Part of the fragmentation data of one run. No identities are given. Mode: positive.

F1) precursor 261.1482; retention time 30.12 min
244.0934, 10 / 243.1337, 100 / 233.2740, 7 / 225.1349, 7 / 220.0316, 10 / 217.2318, 7 / 216.0898, 13 / 205.2308, 7 / 204.0589, 7 / 203.1286, 13
201.0398, 13 / 191.0665, 13 / 187.1906, 20 / 177.1555, 8 / 173.0815, 8 / 136.9030, 7 / 123.0244, 11 / 121.1625, 9

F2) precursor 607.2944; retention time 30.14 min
589.5027, 2 / 414.0110, 2 / 413.2492, 100 / 323.1727, 11 / 216.9272, 15

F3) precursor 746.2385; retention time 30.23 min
661.9235, 2 / 521.6155, 2 / 504.9897, 2 / 465.2335, 4 / 463.2190, 12 / 364.8378, 2 / 318.9133, 2 / 318.8993, 2 / 318.6638, 2 / 305.3670, 2
294.2127, 2 / 285.0775, 2 / 185.0774, 7 / 184.0730, 100 / 142.9478, 2 / 124.9996, 2 / 124.9371, 2 / 106.8913, 2

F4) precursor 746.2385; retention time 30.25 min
729.5189, 49 / 728.6213, 14 / 711.3657, 19 / 684.0491, 90 / 670.1270, 15 / 652.1924, 21 / 649.6361, 14 / 606.4930, 33 / 430.0586, 24 / 388.1267, 12
372.0215, 86 / 371.0478, 85 / 356.0052, 100 / 355.0120, 92 / 311.0061, 15 / 238.0836, 54 / 237.0083, 93 / 183.9673, 34

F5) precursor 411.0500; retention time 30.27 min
393.2349, 10 / 375.3910, 1 / 369.2355, 1 / 366.1763, 1 / 365.2475, 1 / 356.0393, 1 / 355.1749, 46 / 351.3325, 1 / 329.2499, 12 / 231.0909, 1
216.9381, 100

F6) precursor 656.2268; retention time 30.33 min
638.6002, 3 / 637.9013, 3 / 611.5083, 2 / 593.1076, 43 / 591.7965, 2 / 577.2110, 3 / 518.9925, 2 / 503.2528, 2 / 445.0872, 50 / 431.0290, 4
429.1417, 3 / 389.1753, 3 / 371.0527, 100 / 355.0252, 28 / 297.1091, 4 / 281.0393, 3 / 222.9733, 23 / 206.9438, 10

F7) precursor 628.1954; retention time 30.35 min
611.3987, 15 / 610.4792, 21 / 609.6514, 11 / 593.1400, 11 / 583.3425, 8 / 565.4415, 14 / 547.5459, 12 / 529.4796, 7 / 505.0923, 6 / 445.1623, 8
433.1158, 7 / 431.1945, 6 / 371.0973, 27 / 355.1459, 6 / 342.2979, 26 / 341.2599, 100 / 269.2030, 5 / 223.0516, 10

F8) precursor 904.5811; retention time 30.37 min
895.0768, 16 / 887.7369, 53 / 886.7120, 99 / 872.7864, 15 / 868.4937, 35 / 856.6466, 22 / 854.6373, 26 / 846.0048, 15 / 842.7264, 19 / 818.4802, 15
817.5264, 100 / 800.6180, 18 / 763.5961, 17 / 719.6752, 29 / 686.5448, 16 / 620.4053, 35 / 605.6968, 36 / 568.3649, 17

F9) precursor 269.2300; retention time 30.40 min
251.1762, 100 / 233.1877, 19 / 227.2841, 16 / 213.0726, 47 / 199.1220, 12 / 189.1347, 15 / 185.0707, 8 / 177.1706, 11 / 175.0998, 21 / 173.0614, 10
163.1179, 8 / 161.1500, 8 / 159.0435, 12 / 145.1652, 6 / 123.0348, 10 / 119.1334, 9 / 109.0615, 10 / 93.0767, 12

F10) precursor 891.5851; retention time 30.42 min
874.6793, 19 / 873.5801, 100 / 861.6012, 27 / 859.7623, 13 / 846.6202, 16 / 845.6874, 33 / 833.5924, 31 / 805.3763, 22 / 804.3049, 26 / 770.6548, 27
742.5211, 11 / 706.7278, 86 / 607.3625, 20 / 592.3522, 19 / 552.4530, 21 / 524.2532, 21 / 440.2117, 14 / 219.1273, 24

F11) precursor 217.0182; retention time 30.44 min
199.1266, 79 / 185.1641, 7 / 176.0341, 75 / 175.1532, 10 / 173.0964, 73 / 172.1869, 4 / 171.0961, 3 / 161.2108, 7 / 159.1686, 7 / 158.0046, 12
157.0640, 100 / 155.1516, 58 / 147.0320, 4 / 135.0327, 9 / 133.1402, 6 / 129.1537, 13 / 115.0866, 6 / 111.1003, 8

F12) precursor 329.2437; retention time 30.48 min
312.1894, 10 / 311.1189, 35 / 293.3501, 6 / 287.1664, 2 / 284.2411, 16 / 271.1259, 2 / 269.1583, 8 / 268.2446, 22 / 255.2328, 12 / 253.8210, 6
252.9565, 100 / 252.1160, 3 / 250.9734, 43 / 187.1645, 2 / 183.0679, 5 / 177.0153, 6 / 174.9405, 15 / 137.0417, 4

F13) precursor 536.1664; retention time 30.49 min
503.1046, 2 / 415.0367, 48 / 359.0284, 16 / 355.0697, 3 / 344.9763, 24 / 341.0180, 11 / 326.9659, 7 / 299.0619, 100 / 283.0307, 2 / 281.0512, 80
239.0945, 7 / 225.0428, 4 / 223.0634, 11 / 221.0844, 11 / 167.0553, 13 / 149.0448, 60 / 147.0654, 4 / 100.1123, 3

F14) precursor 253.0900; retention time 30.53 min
236.1927, 9 / 235.1598, 100 / 217.1523, 24 / 210.9688, 80 / 209.1866, 3 / 207.2184, 9 / 197.2163, 13 / 194.9851, 49 / 193.1318, 17 / 179.1806, 5
175.0454, 5 / 169.0656, 12 / 165.1977, 8 / 155.1292, 8 / 151.1554, 8 / 141.0892, 7 / 137.1779, 7 / 135.1145, 6

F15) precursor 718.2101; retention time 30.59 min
710.2913, 6 / 701.3464, 10 / 700.5165, 69 / 673.4459, 16 / 658.4226, 10 / 655.2181, 28 / 636.5626, 29 / 635.5276, 14 / 633.3779, 6 / 631.0099, 11
622.7570, 13 / 620.6256, 18 / 577.5447, 18 / 575.5460, 12 / 533.4658, 20 / 507.1392, 6 / 412.2739, 8 / 183.9594, 100

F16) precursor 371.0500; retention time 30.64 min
371.0547, 6 / 355.0703, 1 / 353.0438, 4 / 329.0076, 10 / 310.9970, 10 / 295.0018, 1 / 285.0095, 1 / 268.9498, 8 / 252.9547, 2 / 195.0359, 100
192.8974, 2 / 184.8556, 1 / 161.0305, 2 / 159.0149, 3 / 129.0548, 1 / 118.9838, 2 / 116.9681, 14 / 111.0442, 1

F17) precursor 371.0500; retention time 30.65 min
355.0531, 39 / 353.1268, 15 / 329.7774, 2 / 328.9643, 65 / 325.1792, 3 / 310.9741, 8 / 294.9192, 8 / 283.0876, 3 / 268.9372, 3 / 268.3003, 2
259.9214, 3 / 259.1115, 100 / 241.0729, 32 / 203.1079, 2 / 195.0001, 17 / 147.0104, 27 / 128.9784, 29 / 110.9957, 6

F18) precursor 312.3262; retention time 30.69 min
295.1938, 32 / 294.1826, 100 / 284.0908, 11 / 276.2509, 16 / 269.9856, 8 / 267.9129, 5 / 267.1423, 15 / 254.1334, 8 / 253.0793, 10 / 252.1551, 9
240.1492, 14 / 238.0656, 9 / 226.1863, 5 / 185.0443, 7 / 183.0510, 6 / 181.1842, 5 / 151.1236, 5 / 123.1015, 6

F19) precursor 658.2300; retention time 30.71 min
641.5364, 14 / 640.5054, 19 / 595.1863, 95 / 594.4136, 11 / 447.1036, 44 / 446.1334, 12 / 445.1146, 12 / 431.2028, 7 / 373.0836, 100 / 372.1725, 29
371.0704, 43 / 357.0906, 25 / 356.1147, 14 / 355.0564, 20 / 224.9796, 12 / 224.0052, 8 / 222.9514, 20 / 206.8937, 7

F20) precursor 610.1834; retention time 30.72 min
489.0516, 2 / 425.3261, 1 / 418.9949, 6 / 415.0364, 8 / 400.9844, 11 / 355.0695, 100 / 344.9764, 5 / 299.0615, 20 / 285.0095, 28 / 281.0508, 16
266.9988, 5 / 239.0946, 13 / 225.0426, 3 / 221.0839, 28 / 167.0554, 3 / 149.0447, 16 / 147.0655, 1 / 100.1120, 2

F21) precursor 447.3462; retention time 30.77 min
431.0371, 91 / 430.3341, 13 / 429.2917, 26 / 411.3040, 5 / 402.2362, 31 / 401.2843, 6 / 389.3597, 5 / 388.2235, 11 / 387.2288, 9 / 384.2039, 6
343.1564, 5 / 307.0634, 36 / 289.0892, 100 / 288.1769, 6 / 148.9150, 6 / 141.0257, 75 / 99.0163, 15 / 85.1109, 15

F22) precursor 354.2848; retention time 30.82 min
337.2041, 33 / 336.2390, 12 / 318.3178, 2 / 309.1164, 3 / 294.1238, 1 / 266.9436, 8 / 175.0161, 72 / 103.0560, 100 / 87.1104, 1

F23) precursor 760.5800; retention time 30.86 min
743.4313, 14 / 742.5587, 16 / 701.7708, 4 / 673.1498, 3 / 619.4810, 7 / 575.6211, 26 / 506.1707, 4 / 505.0740, 26 / 504.1424, 10 / 503.1060, 8
431.0239, 11 / 430.0493, 6 / 429.0778, 5 / 341.0723, 3 / 283.0099, 8 / 281.9728, 9 / 281.0522, 15 / 183.9771, 100

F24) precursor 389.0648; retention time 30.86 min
364.0809, 36 / 333.1254, 100 / 315.0730, 38 / 296.3303, 99 / 294.0614, 25 / 286.3590, 30 / 277.0611, 56 / 245.2082, 27 / 149.0227, 65 / 137.0464, 29
123.0802, 43 / 109.1020, 47 / 106.8675, 30 / 91.0544, 57 / 90.8966, 38

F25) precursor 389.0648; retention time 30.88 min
372.1890, 11 / 371.2683, 100 / 370.2116, 16 / 361.6512, 11 / 347.3710, 12 / 344.2254, 49 / 343.1930, 16 / 335.1984, 8 / 333.1842, 15 / 330.9733, 23
329.2040, 12 / 326.1851, 31 / 310.2114, 8 / 301.2160, 9 / 277.1467, 10 / 269.2036, 12 / 221.0376, 7 / 219.1134, 8

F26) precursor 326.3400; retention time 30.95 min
309.2855, 33 / 308.1988, 40 / 298.3695, 9 / 291.1569, 6 / 285.1582, 7 / 284.2826, 19 / 281.2393, 38 / 280.1519, 5 / 268.1854, 10 / 267.2805, 5
266.3098, 10 / 263.2024, 7 / 250.9879, 100 / 227.0504, 7 / 183.0430, 8 / 175.0243, 11 / 166.1543, 5 / 163.1766, 16

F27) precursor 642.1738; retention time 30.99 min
625.7213, 4 / 624.5950, 14 / 623.9232, 5 / 607.5353, 2 / 602.9773, 2 / 597.0715, 20 / 584.4244, 2 / 581.8965, 2 / 580.0937, 3 / 579.1063, 100
563.1317, 5 / 561.5387, 2 / 507.2816, 2 / 505.0995, 8 / 447.3131, 2 / 431.2115, 3 / 341.2280, 2 / 297.1063, 2

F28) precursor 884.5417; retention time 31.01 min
821.8016, 4 / 797.5048, 100 / 513.2352, 12 / 492.7487, 4 / 459.0995, 4 / 399.3665, 4 / 305.9804, 4 / 251.7402, 3 / 229.2816, 4 / 207.9958, 5
184.0726, 19 / 123.8598, 4 / 116.9228, 3

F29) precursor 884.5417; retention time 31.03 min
867.7103, 11 / 866.6219, 39 / 852.7245, 4 / 848.4058, 17 / 841.6870, 4 / 834.6241, 4 / 826.4174, 4 / 803.7273, 7 / 799.4646, 4 / 798.3947, 8
797.5691, 100 / 796.7963, 5 / 756.5701, 4 / 752.5703, 4 / 700.2831, 4 / 699.4943, 40 / 662.5762, 4 / 624.6129, 4

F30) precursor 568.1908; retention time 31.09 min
551.3748, 2 / 550.4828, 8 / 549.7905, 5 / 533.5398, 2 / 523.4044, 12 / 520.1738, 1 / 519.1459, 100 / 517.8497, 2 / 510.4087, 2 / 505.3844, 8
491.3414, 2 / 487.4590, 2 / 481.3567, 1 / 463.2383, 3 / 433.2600, 1 / 431.2123, 1 / 373.1346, 1 / 371.0862, 32

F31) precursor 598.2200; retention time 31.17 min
535.1265, 2 / 521.7930, 3 / 521.1008, 100 / 520.1954, 9 / 519.1183, 2 / 505.1460, 7 / 447.0769, 2 / 373.0378, 31 / 372.0876, 9 / 371.0526, 12
357.1001, 3 / 283.0143, 1

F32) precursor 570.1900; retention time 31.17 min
553.4070, 5 / 552.3186, 6 / 540.0560, 3 / 525.3174, 4 / 521.9944, 3 / 521.1483, 100 / 520.1722, 5 / 519.3807, 4 / 510.6575, 1 / 507.6022, 5
506.9763, 2 / 483.2581, 2 / 424.0009, 1 / 385.3256, 3 / 373.0555, 28 / 372.1839, 10 / 371.0359, 11 / 301.1129, 2

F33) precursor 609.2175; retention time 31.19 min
592.2311, 64 / 591.3991, 89 / 590.6988, 100 / 577.2056, 32 / 564.4289, 50 / 563.7147, 72 / 551.4252, 62 / 549.3170, 44 / 547.4611, 21 / 546.7078, 31
545.9045, 30 / 536.4996, 28 / 533.3190, 23 / 511.3810, 27 / 421.2965, 25 / 402.9279, 28 / 392.8956, 24 / 355.1418, 39

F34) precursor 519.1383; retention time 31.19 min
415.0352, 22 / 359.0270, 17 / 344.9760, 38 / 341.0161, 9 / 329.1873, 3 / 326.9662, 9 / 299.0614, 100 / 281.0508, 70 / 258.9800, 3 / 239.0938, 4
225.0430, 8 / 223.0627, 7 / 221.0835, 11 / 167.0551, 16 / 149.0447, 73 / 147.0653, 3 / 123.0805, 3 / 91.9471, 3

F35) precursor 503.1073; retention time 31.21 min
415.0367, 9 / 399.0045, 1 / 359.0282, 13 / 344.9761, 49 / 341.0177, 9 / 326.9655, 14 / 324.9852, 3 / 299.0616, 69 / 283.0299, 2 / 281.0510, 51
265.0199, 2 / 239.0949, 8 / 225.0428, 3 / 221.0841, 19 / 167.0553, 22 / 149.0448, 100 / 147.0655, 8

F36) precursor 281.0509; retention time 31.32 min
265.1570, 4 / 263.1872, 100 / 262.3312, 7 / 253.1330, 10 / 245.1540, 26 / 239.1750, 6 / 235.2554, 19 / 224.1346, 4 / 223.1398, 11 / 221.1414, 60
207.1556, 17 / 205.1547, 5 / 189.2333, 5 / 179.2302, 4 / 165.2003, 10 / 147.1362, 6 / 123.1152, 8 / 105.0079, 8

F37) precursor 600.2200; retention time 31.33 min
583.4930, 2 / 582.4736, 2 / 555.3334, 3 / 542.4489, 2 / 537.3271, 1 / 523.8136, 3 / 523.1271, 100 / 522.2148, 11 / 521.2094, 4 / 507.0956, 5
449.2140, 1 / 375.0441, 22 / 374.0488, 10 / 373.0310, 22 / 372.0851, 3 / 371.0975, 2 / 359.0627, 1 / 283.0031, 1

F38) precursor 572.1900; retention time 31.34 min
556.1836, 2 / 555.2546, 10 / 554.4283, 10 / 553.6927, 5 / 527.3024, 2 / 523.0955, 100 / 521.8583, 6 / 514.3018, 3 / 509.4068, 7 / 507.0438, 2
491.3871, 4 / 478.4320, 2 / 473.3942, 3 / 467.3159, 2 / 375.1094, 22 / 374.1654, 11 / 373.0020, 22 / 324.2697, 2

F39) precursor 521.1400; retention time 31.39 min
505.0743, 100 / 503.4700, 7 / 502.4548, 5 / 475.2473, 1 / 417.0400, 2 / 301.0213, 1 / 299.0570, 2 / 282.9742, 30 / 282.0089, 11 / 281.0085, 22

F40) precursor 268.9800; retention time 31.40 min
251.1511, 100 / 237.1743, 4 / 233.1969, 17 / 227.2305, 10 / 223.2216, 5 / 213.2073, 16 / 209.1383, 4 / 199.1935, 5 / 189.1034, 6 / 187.0479, 10
185.1014, 7 / 177.0892, 10 / 175.2040, 9 / 159.1653, 4 / 145.1490, 4 / 123.1056, 7 / 109.0499, 6 / 95.1304, 6

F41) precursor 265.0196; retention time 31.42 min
248.0510, 5 / 247.1444, 100 / 246.1677, 5 / 237.2198, 12 / 229.2567, 21 / 223.1245, 11 / 219.1641, 6 / 209.2027, 9 / 207.1433, 6 / 205.0947, 12
195.1009, 5 / 193.0829, 5 / 191.1652, 5 / 153.0953, 7 / 149.0569, 10 / 135.0873, 6 / 131.0460, 5 / 113.0789, 4

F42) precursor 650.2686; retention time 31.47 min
633.6227, 13 / 632.5604, 58 / 631.8596, 31 / 615.4827, 7 / 614.1799, 12 / 606.6735, 8 / 605.4299, 100 / 592.5011, 13 / 590.3388, 9 / 587.3932, 19
573.4779, 7 / 562.5293, 9 / 547.1798, 7 / 545.6926, 13 / 520.4281, 16 / 519.1709, 24 / 465.3391, 29 / 371.1105, 9

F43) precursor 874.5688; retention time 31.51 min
858.8068, 5 / 857.6626, 15 / 856.5834, 33 / 842.6064, 11 / 839.6952, 4 / 815.3389, 7 / 814.3435, 6 / 787.5638, 18 / 776.6852, 6 / 756.6604, 9
689.5671, 100 / 603.6029, 5 / 601.5070, 6 / 590.2535, 7 / 577.4954, 6 / 575.5769, 10 / 527.5520, 5 / 341.2767, 5

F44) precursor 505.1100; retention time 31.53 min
417.0340, 37 / 361.0263, 17 / 346.9737, 33 / 345.9769, 9 / 344.9752, 13 / 328.9637, 10 / 301.0585, 44 / 300.0630, 14 / 299.0614, 36 / 283.0480, 34
282.0515, 13 / 281.0509, 31 / 221.0840, 16 / 167.0553, 17 / 151.0414, 28 / 150.0435, 12 / 149.0447, 100 / 147.0655, 7

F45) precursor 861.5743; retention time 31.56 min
843.6229, 8 / 801.6489, 2 / 787.5530, 3 / 774.4915, 8 / 770.6335, 3 / 704.3916, 2 / 676.5570, 11 / 654.6526, 2 / 648.2318, 17 / 643.5018, 2
601.5260, 2 / 593.0804, 2 / 592.2477, 100 / 554.3034, 2 / 524.3150, 7 / 498.2606, 12 / 486.2446, 6 / 219.0785, 5

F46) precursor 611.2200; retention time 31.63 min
593.7520, 18 / 592.8877, 6 / 578.2126, 10 / 553.6484, 5 / 548.3847, 6 / 534.2756, 4 / 506.0936, 14 / 505.2061, 4 / 446.1504, 4 / 432.1672, 4
426.4535, 7 / 372.0093, 9 / 356.8889, 3 / 356.0714, 100 / 355.1085, 67 / 281.0475, 4 / 222.1383, 3 / 221.1118, 6

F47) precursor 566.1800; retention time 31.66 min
548.4125, 59 / 547.6085, 7 / 534.0969, 5 / 521.9189, 9 / 521.0838, 100 / 518.3013, 5 / 508.4551, 7 / 505.7670, 5 / 503.3597, 7 / 502.5135, 5
468.5052, 6 / 372.0415, 8 / 371.0826, 6 / 298.9591, 19 / 297.1913, 13 / 281.1315, 11 / 223.0701, 11 / 184.0873, 11

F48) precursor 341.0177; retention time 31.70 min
326.0819, 36 / 325.1220, 34 / 323.2474, 100 / 322.3689, 36 / 305.2788, 21 / 299.3340, 33 / 296.1718, 21 / 295.1539, 20 / 285.2732, 36 / 283.0274, 21
281.2112, 77 / 275.3425, 12 / 267.2736, 56 / 253.1912, 20 / 137.1059, 21 / 123.0607, 14 / 109.0943, 12 / 97.1190, 14

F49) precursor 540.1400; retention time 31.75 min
531.6743, 3 / 523.2869, 100 / 522.4067, 49 / 521.4186, 12 / 507.2483, 14 / 506.3006, 5 / 505.3821, 5 / 495.4279, 29 / 494.6990, 3 / 482.3392, 12
479.5043, 4 / 478.1505, 4 / 477.4342, 31 / 465.5213, 5 / 424.1772, 3 / 285.2896, 5 / 284.0402, 3 / 281.2713, 6

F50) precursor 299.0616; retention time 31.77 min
283.0529, 89 / 282.2431, 51 / 281.1670, 100 / 267.2598, 7 / 263.2626, 35 / 257.9478, 17 / 257.1199, 27 / 253.1339, 16 / 243.1144, 14 / 241.1104, 13
240.1596, 10 / 239.1859, 29 / 225.1294, 8 / 217.1027, 24 / 199.0630, 22 / 193.2426, 9 / 151.1015, 7 / 98.9515, 8

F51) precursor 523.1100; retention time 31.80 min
507.1425, 39 / 506.2106, 13 / 505.2286, 100 / 504.4475, 32 / 477.4579, 18 / 463.4117, 14 / 460.3537, 25 / 459.4117, 15 / 301.1264, 33 / 300.1022, 12
299.0138, 41 / 297.0502, 20 / 283.0154, 81 / 282.0187, 35 / 281.0198, 51 / 225.0071, 26 / 223.9872, 22 / 222.9888, 34

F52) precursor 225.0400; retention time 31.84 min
210.9923, 3 / 209.8105, 1 / 208.9772, 100 / 207.0812, 54 / 197.2385, 3 / 189.2315, 5 / 183.0631, 20 / 181.1261, 1 / 179.1354, 8 / 165.1579, 3
141.0772, 1 / 139.1632, 1 / 137.1578, 2 / 123.1195, 1 / 95.1328, 2

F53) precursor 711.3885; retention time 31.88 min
693.4323, 37 / 683.7372, 4 / 667.6697, 5 / 666.6639, 7 / 666.0477, 7 / 655.5082, 4 / 653.3657, 100 / 652.4257, 7 / 648.5389, 7 / 609.3340, 7
599.6821, 7 / 587.5172, 6 / 527.2996, 4 / 526.5101, 7 / 522.2621, 5 / 516.1545, 5 / 458.9088, 4 / 407.3672, 4

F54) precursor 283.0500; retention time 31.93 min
283.0483, 100 / 267.0161, 2 / 266.0191, 1 / 253.0002, 1 / 227.0472, 1 / 104.9924, 1

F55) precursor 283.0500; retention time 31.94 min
266.9918, 41 / 266.0734, 15 / 265.1794, 100 / 264.2038, 5 / 248.2211, 4 / 247.2062, 26 / 242.0099, 5 / 241.1345, 5 / 238.1397, 3 / 237.2367, 4
227.0751, 10 / 225.0665, 7 / 223.1527, 14 / 209.2649, 5 / 170.9811, 6 / 151.1860, 4 / 123.1457, 5 / 111.1218, 3

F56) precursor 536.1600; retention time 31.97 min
503.1067, 8 / 415.0363, 59 / 359.0281, 15 / 355.0719, 2 / 344.9760, 14 / 341.0176, 11 / 326.9658, 4 / 299.0616, 100 / 297.0822, 2 / 283.0299, 1
281.0510, 78 / 239.0944, 6 / 225.0418, 2 / 223.0632, 9 / 221.0838, 11 / 167.0552, 10 / 149.0447, 45 / 147.0654, 4

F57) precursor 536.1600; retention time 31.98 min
519.1093, 100 / 517.4811, 2 / 503.0989, 33 / 491.3741, 2 / 473.3195, 1 / 431.1482, 2 / 429.1288, 3 / 298.9911, 1 / 281.0141, 22

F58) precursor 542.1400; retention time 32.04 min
533.6823, 6 / 532.6844, 7 / 525.8745, 8 / 525.2265, 100 / 524.3888, 51 / 523.5901, 10 / 509.3100, 9 / 507.3475, 35 / 497.3746, 35 / 496.4717, 5
495.3830, 27 / 484.4326, 8 / 482.5556, 12 / 479.4454, 33 / 478.7733, 15 / 461.4015, 12 / 309.1853, 6 / 283.3287, 6

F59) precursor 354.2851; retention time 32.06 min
337.2650, 39 / 336.3204, 12 / 309.3148, 2 / 294.1284, 1 / 267.0136, 12 / 175.9124, 1 / 175.0765, 77 / 103.0637, 100

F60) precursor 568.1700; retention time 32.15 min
552.0367, 10 / 550.7572, 4 / 550.1085, 24 / 523.2133, 100 / 522.4561, 23 / 519.2181, 7 / 510.2834, 6 / 505.4014, 25 / 494.3639, 4 / 492.2910, 4
425.4941, 4 / 421.2740, 5 / 371.1298, 9 / 301.1100, 8 / 299.0186, 4 / 283.0191, 6 / 227.2375, 6 / 223.1455, 8

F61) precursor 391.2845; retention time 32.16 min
373.3647, 5 / 346.2575, 1 / 331.2499, 1 / 289.1882, 1 / 279.8684, 1 / 279.1064, 100 / 278.2947, 2 / 275.1248, 6 / 260.9364, 26 / 247.0178, 6
233.1211, 1 / 166.9684, 19 / 148.9672, 100 / 113.0884, 35

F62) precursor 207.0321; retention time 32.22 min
207.0318, 89 / 192.9794, 3 / 191.0001, 2 / 189.1636, 4 / 189.1282, 1 / 189.0907, 1 / 179.1047, 1 / 167.9575, 1 / 165.9990, 2 / 165.1120, 1
165.0912, 1 / 165.0338, 1 / 164.9299, 8 / 163.0542, 2 / 161.1324, 2 / 148.0312, 1 / 125.0710, 100 / 96.8753, 1

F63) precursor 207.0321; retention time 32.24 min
204.0509, 48 / 193.9717, 19 / 193.0416, 37 / 190.0936, 13 / 189.1124, 100 / 188.1943, 4 / 171.1932, 7 / 166.0766, 15 / 165.1297, 25 / 163.1572, 11
151.1397, 26 / 148.8968, 15 / 147.1062, 10 / 125.0939, 8 / 123.0912, 6 / 113.0903, 6 / 96.0462, 5 / 93.1206, 5

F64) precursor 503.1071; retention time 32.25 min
444.9854, 1 / 415.0371, 40 / 399.0063, 1 / 359.0291, 19 / 344.9763, 46 / 341.0182, 14 / 326.9655, 12 / 299.0620, 88 / 283.0315, 3 / 281.0514, 73
239.0949, 10 / 225.0436, 1 / 221.0845, 19 / 167.0555, 21 / 149.0449, 100 / 147.0654, 7

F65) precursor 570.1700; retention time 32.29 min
553.4555, 55 / 552.3268, 100 / 526.1805, 8 / 525.3928, 77 / 524.6279, 21 / 521.2441, 32 / 512.3384, 11 / 507.4254, 61 / 498.2268, 8 / 489.4966, 12
483.3958, 18 / 465.3336, 8 / 440.4553, 7 / 385.3995, 17 / 371.2724, 14 / 311.3326, 14 / 225.1025, 9 / 195.1227, 7

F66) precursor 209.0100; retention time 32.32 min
209.0130, 100 / 192.1013, 25 / 191.1786, 55 / 191.1421, 62 / 191.1094, 31 / 167.1066, 23 / 163.1122, 42 / 149.1332, 43 / 149.0958, 38 / 148.9577, 26
135.1172, 32 / 133.1016, 21 / 132.8401, 21 / 130.9473, 29 / 121.1012, 32 / 116.9667, 22 / 109.1012, 28 / 95.0858, 26

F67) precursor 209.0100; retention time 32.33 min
194.0390, 8 / 192.9283, 46 / 191.9223, 6 / 191.0808, 100 / 181.1880, 6 / 179.1106, 5 / 167.0035, 19 / 165.1768, 11 / 163.1911, 10 / 153.1339, 17
151.1417, 15 / 149.0832, 20 / 147.1144, 5 / 137.1196, 12 / 135.1030, 11 / 125.0692, 5 / 113.0553, 7 / 99.0285, 5

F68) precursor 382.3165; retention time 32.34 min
308.9730, 5 / 294.0204, 6 / 284.1880, 5 / 282.2107, 5 / 252.2259, 6 / 171.1656, 5 / 164.9383, 5 / 145.8429, 5 / 138.9393, 6 / 103.0754, 100
94.9166, 5

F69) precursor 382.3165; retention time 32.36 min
365.3822, 10 / 364.2765, 29 / 347.1515, 2 / 346.2079, 2 / 337.9756, 2 / 337.2048, 32 / 324.6523, 3 / 323.2224, 2 / 322.2952, 6 / 321.3273, 2
308.2804, 2 / 304.3320, 2 / 277.2053, 2 / 267.1173, 2 / 222.0555, 2 / 175.0596, 49 / 103.0704, 100 / 100.9600, 2

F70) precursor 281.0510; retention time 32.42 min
265.0787, 8 / 264.0582, 23 / 263.2186, 100 / 262.2656, 23 / 253.1496, 20 / 245.2326, 31 / 237.1902, 10 / 235.2781, 9 / 221.2213, 17 / 217.2289, 8
207.9496, 12 / 207.0508, 18 / 193.2414, 11 / 183.2198, 7 / 169.0737, 12 / 165.1572, 8 / 105.0688, 8 / 97.0574, 8

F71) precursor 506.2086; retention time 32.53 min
490.2037, 51 / 489.3712, 13 / 488.3670, 38 / 487.3707, 19 / 461.3331, 100 / 460.3168, 7 / 448.1402, 7 / 443.2511, 17 / 418.1401, 12 / 371.0583, 73
341.2617, 7 / 284.0740, 21 / 283.1012, 23 / 282.0455, 24 / 281.0918, 8 / 251.1121, 6 / 221.1430, 8 / 155.0638, 12

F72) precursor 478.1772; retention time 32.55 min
461.9611, 8 / 461.1938, 79 / 460.4173, 75 / 459.4650, 16 / 442.2704, 8 / 433.3609, 100 / 432.7161, 9 / 429.1866, 17 / 418.3949, 10 / 415.2010, 7
402.1220, 7 / 397.1837, 6 / 381.2546, 11 / 371.0786, 58 / 238.0459, 8 / 237.0463, 96 / 127.0764, 6 / 123.0918, 11

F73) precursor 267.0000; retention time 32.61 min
250.0395, 6 / 249.1126, 100 / 239.2907, 9 / 231.0941, 16 / 225.0828, 7 / 221.2058, 7 / 211.1113, 17 / 209.1171, 7 / 207.2413, 10 / 203.1309, 4
193.2066, 4 / 183.0751, 3 / 179.1082, 4 / 169.0979, 11 / 155.0100, 5 / 127.0965, 3 / 123.1129, 8 / 109.0765, 4

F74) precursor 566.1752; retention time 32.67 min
549.4436, 4 / 548.4742, 22 / 547.4547, 4 / 521.1035, 100 / 506.5019, 7 / 503.1090, 9 / 492.1911, 4 / 478.2010, 10 / 393.3380, 3 / 373.3400, 3
372.1353, 12 / 371.1789, 9 / 344.1014, 6 / 309.3507, 4 / 299.0298, 11 / 297.0434, 17 / 281.0730, 9 / 123.0488, 4

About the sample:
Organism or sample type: Mus musculus
Mass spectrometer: LTQ Orbitrap Velos
Material: lung
Time: 2 days
Method: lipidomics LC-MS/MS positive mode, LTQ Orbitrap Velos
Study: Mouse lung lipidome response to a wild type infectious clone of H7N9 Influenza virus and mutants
